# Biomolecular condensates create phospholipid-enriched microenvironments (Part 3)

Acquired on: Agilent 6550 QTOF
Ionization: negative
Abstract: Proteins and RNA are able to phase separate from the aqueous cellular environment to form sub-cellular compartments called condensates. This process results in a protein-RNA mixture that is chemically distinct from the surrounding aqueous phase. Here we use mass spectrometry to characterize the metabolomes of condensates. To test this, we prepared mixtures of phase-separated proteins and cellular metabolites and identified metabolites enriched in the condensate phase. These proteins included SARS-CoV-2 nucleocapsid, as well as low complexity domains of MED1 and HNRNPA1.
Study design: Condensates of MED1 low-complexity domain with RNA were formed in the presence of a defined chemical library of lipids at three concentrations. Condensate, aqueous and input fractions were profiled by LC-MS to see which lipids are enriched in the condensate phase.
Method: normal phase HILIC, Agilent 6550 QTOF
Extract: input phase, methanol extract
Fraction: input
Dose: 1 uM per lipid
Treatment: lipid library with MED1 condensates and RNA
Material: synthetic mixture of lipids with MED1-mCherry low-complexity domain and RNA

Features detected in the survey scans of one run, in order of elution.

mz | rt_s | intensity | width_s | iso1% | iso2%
676.229 | 81 | 1.6e4 | 4 | - | -
415.208 | 81 | 1.4e4 | 9 | - | -
241.144 | 81 | 1.4e4 | 10 | - | -
564.343 | 82 | 2.5e4 | 5 | - | -
718.256 | 82 | 2.3e4 | 8 | - | -
771.293 | 82 | 2.2e4 | 5 | - | -
717.246 | 82 | 2.1e4 | 7 | - | -
646.199 | 82 | 1.9e4 | 4 | - | -
818.487 | 82 | 1.8e4 | 6 | - | -
743.262 | 83 | 2.9e4 | 4 | - | -
596.333 | 83 | 2.7e4 | 6 | - | -
572.260 | 83 | 1.7e4 | 7 | - | -
690.228 | 83 | 1.7e4 | 4 | - | -
334.002 | 84 | 3.5e4 | 9 | - | -
235.001 | 84 | 3.0e4 | 14 | - | -
860.534 | 85 | 3.0e4 | 8 | 65 | -
352.010 | 85 | 3.0e4 | 12 | - | -
530.250 | 85 | 2.7e4 | 5 | - | -
415.007 | 85 | 2.4e4 | 9 | - | -
419.230 | 85 | 2.4e4 | 9 | - | -
400.335 | 86 | 2.7e4 | 9 | - | -
546.256 | 86 | 2.2e4 | 6 | - | -
499.102 | 86 | 1.5e4 | 13 | - | -
214.970 | 87 | 3.0e4 | 17 | - | -
138.984 | 87 | 2.2e4 | 14 | - | -
200.004 | 87 | 2.2e4 | 10 | - | -
185.013 | 87 | 2.1e4 | 17 | - | -
714.451 | 87 | 1.9e4 | 5 | - | -
672.404 | 87 | 1.8e4 | 5 | - | -
183.034 | 87 | 1.6e4 | 4 | - | -
197.049 | 87 | 1.5e4 | 7 | - | -
165.980 | 88 | 3.6e4 | 9 | - | -
535.246 | 88 | 3.4e4 | 8 | - | -
365.245 | 88 | 3.1e4 | 10 | - | -
370.289 | 88 | 2.7e4 | 8 | - | -
362.172 | 88 | 2.2e4 | 6 | - | -
442.212 | 88 | 1.8e4 | 6 | - | -
140.986 | 88 | 1.6e4 | 13 | - | -
239.059 | 88 | 1.5e4 | 13 | - | -
537.245 | 88 | 1.4e4 | 5 | - | -
305.189 | 89 | 3.9e4 | 5 | - | -
551.241 | 89 | 3.7e4 | 9 | - | -
599.490 | 89 | 3.3e4 | 6 | - | -
341.161 | 89 | 2.9e4 | 6 | - | -
520.024 | 89 | 2.0e4 | 4 | - | -
341.269 | 90 | 2.8e4 | 6 | - | -
343.133 | 90 | 2.4e4 | 5 | - | -
431.312 | 90 | 2.3e4 | 10 | - | -
449.179 | 90 | 2.2e4 | 6 | - | -
373.162 | 90 | 2.2e4 | 4 | - | -
433.284 | 90 | 2.2e4 | 6 | - | -
347.198 | 90 | 1.9e4 | 4 | - | -
327.142 | 90 | 1.8e4 | 10 | - | -
116.929 | 90 | 1.7e4 | 18 | - | -
344.272 | 90 | 1.5e4 | 6 | - | -
356.034 | 90 | 1.4e4 | 9 | - | -
354.010 | 90 | 1.4e4 | 4 | - | -
436.281 | 91 | 3.5e4 | 14 | - | -
351.045 | 91 | 3.4e4 | 23 | - | -
420.180 | 91 | 3.2e4 | 4 | - | -
313.238 | 91 | 3.1e4 | 10 | - | -
346.158 | 91 | 3.0e4 | 10 | - | -
488.236 | 91 | 2.0e4 | 10 | - | -
285.207 | 91 | 1.9e4 | 8 | - | -
327.253 | 91 | 1.6e4 | 10 | - | -
137.892 | 91 | 1.3e4 | 16 | - | -
351.223 | 92 | 2.7e4 | 10 | - | -
349.212 | 92 | 2.7e4 | 8 | - | -
434.266 | 92 | 2.5e4 | 10 | - | -
209.155 | 92 | 2.4e4 | 4 | - | -
352.925 | 92 | 1.9e4 | 4 | - | -
241.144 | 92 | 1.9e4 | 7 | - | -
365.015 | 92 | 1.4e4 | 4 | - | -
252.907 | 93 | 3.0e4 | 4 | - | -
363.159 | 93 | 2.7e4 | 7 | - | -
447.307 | 93 | 2.2e4 | 9 | - | -
362.281 | 93 | 2.2e4 | 4 | - | -
237.150 | 93 | 1.9e4 | 5 | - | -
273.129 | 93 | 1.9e4 | 7 | - | -
276.997 | 93 | 1.9e4 | 6 | - | -
329.037 | 93 | 1.7e4 | 12 | - | -
433.327 | 93 | 1.7e4 | 6 | - | -
300.009 | 93 | 1.6e4 | 4 | - | -
83.025 | 94 | 3.9e4 | 6 | - | -
408.306 | 94 | 3.6e4 | 5 | - | -
416.922 | 94 | 3.2e4 | 6 | - | -
207.139 | 94 | 2.8e4 | 9 | - | -
308.184 | 94 | 2.7e4 | 9 | - | -
223.134 | 94 | 2.4e4 | 9 | - | -
194.991 | 94 | 2.1e4 | 10 | - | -
431.927 | 94 | 2.1e4 | 5 | - | -
418.919 | 94 | 2.0e4 | 5 | - | -
324.965 | 94 | 1.8e4 | 4 | - | -
118.993 | 94 | 1.8e4 | 6 | - | -
412.992 | 94 | 1.7e4 | 5 | - | -
433.220 | 94 | 1.6e4 | 11 | - | -
130.993 | 94 | 1.6e4 | 5 | - | -
226.991 | 94 | 1.5e4 | 5 | - | -
307.095 | 94 | 1.5e4 | 7 | - | -
441.005 | 94 | 1.4e4 | 4 | - | -
359.002 | 94 | 1.4e4 | 5 | - | -
213.077 | 95 | 3.9e4 | 6 | - | -
322.969 | 95 | 3.8e4 | 6 | - | -
289.169 | 95 | 2.5e4 | 5 | - | -
171.067 | 95 | 2.2e4 | 6 | - | -
347.007 | 95 | 1.8e4 | 17 | - | -
132.955 | 95 | 1.6e4 | 16 | - | -
326.992 | 95 | 1.6e4 | 6 | - | -
349.141 | 95 | 1.6e4 | 7 | - | -
255.086 | 95 | 1.4e4 | 5 | - | -
432.224 | 95 | 1.2e4 | 7 | - | -
621.129 | 96 | 2.3e4 | 13 | - | -
658.064 | 96 | 2.2e4 | 14 | - | -
273.095 | 96 | 1.9e4 | 6 | - | -
457.219 | 96 | 1.6e4 | 6 | - | -
225.008 | 96 | 1.3e4 | 5 | - | -
328.169 | 97 | 3.4e4 | 12 | - | -
426.985 | 97 | 2.8e4 | 4 | - | -
424.986 | 97 | 2.6e4 | 5 | - | -
554.902 | 97 | 2.4e4 | 4 | - | -
365.141 | 97 | 2.1e4 | 5 | - | -
489.344 | 97 | 2.0e4 | 4 | - | -
448.031 | 97 | 1.4e4 | 4 | - | -
381.010 | 98 | 3.1e4 | 7 | - | -
335.043 | 98 | 3.0e4 | 14 | - | -
941.209 | 98 | 2.8e4 | 7 | - | -
306.183 | 98 | 2.5e4 | 4 | - | -
383.010 | 98 | 1.9e4 | 5 | - | -
225.043 | 98 | 1.3e4 | 9 | - | -
354.977 | 99 | 3.7e4 | 4 | - | -
198.993 | 99 | 2.6e4 | 6 | - | -
298.034 | 99 | 2.5e4 | 18 | - | -
418.065 | 99 | 2.0e4 | 4 | - | -
248.021 | 99 | 2.0e4 | 18 | - | -
692.400 | 99 | 1.9e4 | 12 | - | -
330.164 | 99 | 1.7e4 | 8 | - | -
243.087 | 99 | 1.4e4 | 7 | - | -
366.992 | 100 | 3.6e4 | 5 | - | -
367.982 | 100 | 3.5e4 | 4 | - | -
261.073 | 103 | 3.1e4 | 31 | - | -
140.978 | 106 | 2.5e4 | 8 | - | -
319.115 | 109 | 3.3e4 | 27 | - | -
252.942 | 110 | 3.9e4 | 12 | - | -
198.992 | 113 | 2.6e4 | 5 | - | -
121.030 | 114 | 3.6e4 | 11 | - | -
194.906 | 115 | 2.3e4 | 11 | - | -
275.124 | 116 | 3.1e4 | 38 | - | -
96.960 | 118 | 3.6e4 | 17 | - | -
197.014 | 118 | 3.5e4 | 10 | - | -
325.183 | 118 | 2.6e4 | 10 | - | -
253.145 | 118 | 2.6e4 | 16 | - | -
255.037 | 118 | 2.6e4 | 13 | - | -
245.103 | 119 | 4.0e4 | 22 | - | -
182.022 | 119 | 3.8e4 | 14 | - | -
358.053 | 119 | 3.3e4 | 36 | - | -
235.006 | 119 | 2.9e4 | 19 | - | -
132.954 | 119 | 2.8e4 | 12 | - | -
342.023 | 119 | 2.6e4 | 6 | - | -
371.162 | 119 | 2.2e4 | 11 | - | -
296.064 | 120 | 3.6e4 | 13 | - | -
222.950 | 121 | 2.4e4 | 15 | - | -
347.148 | 121 | 2.2e4 | 12 | - | -
328.168 | 122 | 3.4e4 | 50 | - | -
259.000 | 123 | 3.4e4 | 20 | - | -
346.159 | 123 | 2.8e4 | 50 | - | -
249.979 | 123 | 2.2e4 | 33 | - | -
280.151 | 124 | 3.3e4 | 38 | - | -
329.922 | 124 | 3.1e4 | 22 | - | -
276.932 | 124 | 3.0e4 | 20 | - | -
325.044 | 124 | 2.9e4 | 34 | - | -
342.003 | 125 | 3.5e4 | 27 | - | -
693.397 | 125 | 3.0e4 | 48 | - | -
252.942 | 125 | 2.9e4 | 21 | - | -
692.400 | 126 | 3.3e4 | 47 | - | -
281.038 | 127 | 2.0e4 | 8 | - | -
144.992 | 129 | 2.2e4 | 14 | - | -
390.187 | 131 | 2.7e4 | 39 | - | -
807.546 | 131 | 2.0e4 | 24 | - | -
809.560 | 134 | 3.3e4 | 41 | 52 | -
314.067 | 134 | 1.8e4 | 19 | - | -
96.922 | 136 | 2.2e4 | 38 | - | -
321.967 | 136 | 1.7e4 | 15 | - | -
218.943 | 137 | 2.5e4 | 35 | - | -
389.192 | 139 | 1.8e4 | 33 | - | -
197.973 | 140 | 1.6e4 | 20 | - | -
87.973 | 141 | 3.1e4 | 38 | - | -
170.993 | 141 | 2.4e4 | 23 | - | -
195.977 | 141 | 2.6e4 | 35 | - | -
89.970 | 141 | 2.2e4 | 31 | - | -
193.980 | 142 | 2.0e4 | 28 | - | -
376.224 | 143 | 2.5e4 | 5 | - | -
189.050 | 143 | 1.6e4 | 9 | - | -
214.030 | 144 | 2.7e4 | 11 | - | -
261.135 | 144 | 1.7e4 | 18 | - | -
256.059 | 146 | 1.6e4 | 7 | - | -
225.025 | 146 | 1.4e4 | 12 | - | -
72.943 | 146 | 1.9e4 | 24 | - | -
214.046 | 146 | 1.6e4 | 7 | - | -
433.218 | 146 | 1.6e4 | 17 | - | -
248.129 | 147 | 3.8e4 | 7 | - | -
305.024 | 147 | 1.6e4 | 9 | - | -
129.014 | 149 | 3.0e4 | 15 | - | -
144.971 | 149 | 1.6e4 | 21 | - | -
415.974 | 150 | 2.5e4 | 6 | - | -
184.036 | 152 | 1.9e4 | 10 | - | -
196.029 | 153 | 2.2e4 | 10 | - | -
72.993 | 153 | 1.5e4 | 15 | - | -
310.182 | 153 | 1.1e4 | 4 | - | -
534.002 | 154 | 3.3e4 | 6 | - | -
70.946 | 154 | 2.6e4 | 34 | - | -
536.000 | 154 | 2.1e4 | 5 | - | -
181.993 | 156 | 1.5e4 | 5 | - | -
365.223 | 158 | 2.6e4 | 4 | - | -
218.948 | 158 | 1.9e4 | 8 | - | -
369.007 | 158 | 1.8e4 | 21 | - | -
144.992 | 158 | 1.7e4 | 22 | - | -
200.024 | 160 | 2.5e4 | 6 | - | -
340.003 | 161 | 3.7e4 | 35 | - | -
555.220 | 161 | 2.9e4 | 8 | - | -
228.029 | 162 | 3.7e4 | 7 | - | -
215.033 | 162 | 3.5e4 | 5 | - | -
427.030 | 162 | 3.5e4 | 13 | - | -
199.011 | 162 | 2.8e4 | 7 | - | -
124.992 | 163 | 3.9e4 | 13 | - | -
665.354 | 163 | 2.6e4 | 24 | - | -
235.004 | 164 | 3.7e4 | 43 | - | -
285.003 | 164 | 3.5e4 | 8 | - | -
119.035 | 165 | 3.7e4 | 46 | - | -
255.088 | 165 | 3.3e4 | 12 | - | -
919.227 | 167 | 3.6e4 | 5 | - | -
607.144 | 167 | 2.9e4 | 7 | - | -
44.998 | 168 | 2.7e4 | 16 | - | -
333.034 | 169 | 2.5e4 | 14 | - | -
267.014 | 169 | 2.2e4 | 12 | - | -
252.015 | 171 | 3.2e4 | 34 | - | -
249.978 | 171 | 3.2e4 | 118 | - | -
72.993 | 173 | 3.2e4 | 51 | - | -
607.135 | 175 | 2.1e4 | 8 | - | -
158.940 | 176 | 2.4e4 | 26 | - | -
111.989 | 177 | 2.7e4 | 7 | - | -
100.004 | 177 | 2.7e4 | 28 | - | -
244.989 | 178 | 2.2e4 | 18 | - | -
393.011 | 180 | 3.6e4 | 61 | - | -
325.181 | 180 | 2.3e4 | 12 | - | -
118.993 | 183 | 3.4e4 | 117 | - | -
130.993 | 183 | 3.0e4 | 36 | - | -
335.047 | 183 | 2.6e4 | 13 | - | -
389.014 | 184 | 3.1e4 | 52 | - | -
223.134 | 186 | 2.3e4 | 17 | - | -
168.988 | 199 | 3.1e4 | 39 | - | -
227.202 | 201 | 3.0e4 | 55 | - | -
340.003 | 205 | 2.7e4 | 27 | - | -
333.035 | 209 | 2.6e4 | 21 | - | -
149.046 | 213 | 3.0e4 | 6 | - | -
335.043 | 214 | 3.6e4 | 28 | - | -
167.002 | 225 | 3.0e4 | 11 | - | -
182.997 | 238 | 3.1e4 | 20 | - | -
213.007 | 238 | 2.7e4 | 14 | - | -
445.074 | 239 | 3.9e4 | 24 | - | -
187.073 | 240 | 3.2e4 | 140 | - | -
293.175 | 247 | 3.6e4 | 31 | - | -
194.990 | 247 | 2.9e4 | 10 | - | -
170.083 | 247 | 2.8e4 | 5 | - | -
393.011 | 278 | 2.7e4 | 91 | - | -
118.993 | 297 | 2.8e4 | 38 | - | -
185.022 | 299 | 3.0e4 | 5 | - | -
138.980 | 300 | 3.1e4 | 14 | - | -
188.983 | 309 | 3.4e4 | 138 | - | -
182.996 | 331 | 3.3e4 | 19 | - | -
417.071 | 332 | 2.4e4 | 9 | - | -
445.075 | 334 | 3.8e4 | 17 | - | -
290.099 | 337 | 3.6e4 | 172 | - | -
256.236 | 337 | 2.7e4 | 73 | - | -
170.991 | 342 | 2.7e4 | 34 | - | -
405.026 | 349 | 2.6e4 | 27 | - | -
417.071 | 350 | 2.4e4 | 26 | - | -
336.050 | 378 | 2.6e4 | 12 | - | -
256.236 | 394 | 2.5e4 | 12 | - | -
417.071 | 400 | 2.6e4 | 46 | - | -
60.017 | 410 | 2.5e4 | 21 | - | -
117.030 | 429 | 3.8e4 | 14 | - | -
649.118 | 429 | 3.5e4 | 14 | - | -
73.041 | 431 | 2.8e4 | 6 | - | -
368.988 | 445 | 3.8e4 | 12 | - | -
215.067 | 453 | 2.3e4 | 8 | - | -
199.170 | 456 | 2.3e4 | 7 | - | -
146.010 | 459 | 3.3e4 | 9 | - | -
143.073 | 460 | 2.8e4 | 9 | - | -
187.097 | 472 | 4.0e4 | 34 | - | -
188.019 | 472 | 3.4e4 | 12 | - | -
627.137 | 473 | 3.9e4 | 61 | - | -
174.938 | 473 | 3.5e4 | 35 | - | -
941.209 | 473 | 3.1e4 | 52 | - | -
248.083 | 474 | 2.9e4 | 22 | - | -
356.010 | 478 | 2.0e4 | 12 | - | -
163.025 | 480 | 2.9e4 | 29 | - | -
174.953 | 480 | 2.8e4 | 24 | - | -
190.015 | 481 | 1.9e4 | 17 | - | -
118.993 | 482 | 2.3e4 | 83 | - | -
177.041 | 482 | 2.2e4 | 18 | - | -
227.141 | 483 | 2.7e4 | 5 | - | -
156.030 | 484 | 2.6e4 | 14 | - | -
168.991 | 484 | 1.9e4 | 81 | - | -
130.051 | 485 | 2.9e4 | 9 | - | -
193.036 | 486 | 2.3e4 | 15 | - | -
149.046 | 486 | 1.8e4 | 6 | - | -
44.997 | 487 | 2.2e4 | 75 | - | -
191.056 | 489 | 2.6e4 | 9 | - | -
210.992 | 489 | 1.9e4 | 14 | - | -
220.989 | 491 | 1.9e4 | 72 | - | -
963.191 | 491 | 1.2e4 | 7 | - | -
308.997 | 492 | 2.6e4 | 13 | - | -
649.115 | 492 | 2.3e4 | 27 | - | -
183.003 | 492 | 1.5e4 | 17 | - | -
89.024 | 493 | 3.2e4 | 16 | - | -
71.014 | 493 | 2.7e4 | 13 | - | -
192.991 | 493 | 1.5e4 | 66 | - | -
141.017 | 494 | 3.2e4 | 103 | - | -
297.279 | 494 | 1.8e4 | 70 | - | -
249.979 | 494 | 1.6e4 | 5 | - | -
270.989 | 494 | 1.2e4 | 7 | - | -
264.967 | 495 | 2.7e4 | 10 | - | -
187.025 | 495 | 1.2e4 | 4 | - | -
170.992 | 496 | 2.1e4 | 76 | - | -
101.060 | 496 | 1.1e4 | 5 | - | -
225.009 | 497 | 3.2e4 | 10 | - | -
171.139 | 498 | 3.3e4 | 93 | - | -
267.014 | 498 | 1.8e4 | 68 | - | -
136.994 | 498 | 1.8e4 | 35 | - | -
302.996 | 498 | 1.4e4 | 9 | - | -
419.033 | 498 | 1.3e4 | 16 | - | -
165.022 | 499 | 2.2e4 | 21 | - | -
487.026 | 499 | 1.3e4 | 15 | - | -
220.940 | 499 | 1.3e4 | 5 | - | -
273.086 | 500 | 3.5e4 | 11 | - | -
60.993 | 500 | 2.4e4 | 14 | - | -
483.135 | 500 | 2.3e4 | 12 | - | -
287.953 | 500 | 1.6e4 | 9 | - | -
208.935 | 500 | 1.4e4 | 6 | - | -
119.035 | 500 | 1.3e4 | 64 | - | -
403.014 | 500 | 1.1e4 | 12 | - | -
188.982 | 501 | 3.4e4 | 202 | - | -
204.016 | 501 | 2.1e4 | 8 | - | -
336.898 | 501 | 1.9e4 | 14 | - | -
249.975 | 501 | 1.7e4 | 18 | - | -
357.023 | 501 | 1.5e4 | 40 | - | -
430.835 | 501 | 1.4e4 | 4 | - | -
217.046 | 502 | 1.6e4 | 7 | - | -
509.013 | 502 | 1.2e4 | 13 | - | -
146.045 | 503 | 2.6e4 | 7 | - | -
250.002 | 503 | 2.0e4 | 9 | - | -
204.053 | 503 | 1.7e4 | 6 | - | -
226.994 | 503 | 1.7e4 | 68 | - | -
359.010 | 503 | 1.1e4 | 9 | - | -
289.960 | 504 | 2.1e4 | 9 | - | -
112.937 | 504 | 2.0e4 | 20 | - | -
246.991 | 504 | 1.2e4 | 11 | - | -
294.983 | 504 | 1.1e4 | 54 | - | -
39.004 | 505 | 1.6e4 | 66 | - | -
285.003 | 505 | 1.3e4 | 52 | - | -
287.006 | 505 | 8.7e3 | 21 | - | -
302.012 | 505 | 8.1e3 | 18 | - | -
299.010 | 505 | 7.8e3 | 18 | - | -
143.108 | 506 | 2.4e4 | 78 | - | -
433.015 | 506 | 2.1e4 | 33 | 38 | -
725.096 | 506 | 1.4e4 | 11 | - | -
326.993 | 506 | 1.4e4 | 48 | - | -
431.014 | 506 | 1.2e4 | 41 | - | -
140.987 | 506 | 9.7e3 | 12 | - | -
361.019 | 506 | 8.5e3 | 8 | - | -
511.009 | 506 | 8.1e3 | 17 | - | -
275.008 | 506 | 8.0e3 | 13 | - | -
298.023 | 506 | 8.0e3 | 18 | - | -
537.016 | 506 | 7.9e3 | 16 | - | -
429.018 | 506 | 7.8e3 | 8 | - | -
553.002 | 506 | 7.5e3 | 9 | - | -
463.019 | 506 | 7.5e3 | 9 | - | -
545.015 | 506 | 7.3e3 | 17 | - | -
569.017 | 506 | 7.1e3 | 9 | - | -
555.013 | 506 | 7.1e3 | 13 | - | -
485.011 | 506 | 6.7e3 | 18 | - | -
589.020 | 506 | 6.5e3 | 10 | - | -
587.016 | 506 | 6.4e3 | 15 | - | -
416.020 | 506 | 6.2e3 | 18 | - | -
300.015 | 506 | 6.1e3 | 8 | - | -
253.001 | 507 | 2.6e4 | 81 | - | -
372.018 | 507 | 9.5e3 | 19 | - | -
305.006 | 507 | 9.3e3 | 29 | - | -
207.050 | 507 | 8.8e3 | 7 | - | -
491.011 | 507 | 8.4e3 | 5 | - | -
527.008 | 507 | 8.0e3 | 14 | - | -
339.009 | 507 | 7.6e3 | 21 | - | -
479.014 | 507 | 7.2e3 | 18 | - | -
551.020 | 507 | 6.9e3 | 17 | - | -
543.011 | 507 | 6.8e3 | 5 | - | -
575.017 | 507 | 6.6e3 | 16 | - | -
297.008 | 508 | 7.6e3 | 18 | - | -
397.010 | 508 | 7.5e3 | 18 | - | -
519.015 | 508 | 7.4e3 | 18 | - | -
325.008 | 508 | 7.3e3 | 8 | - | -
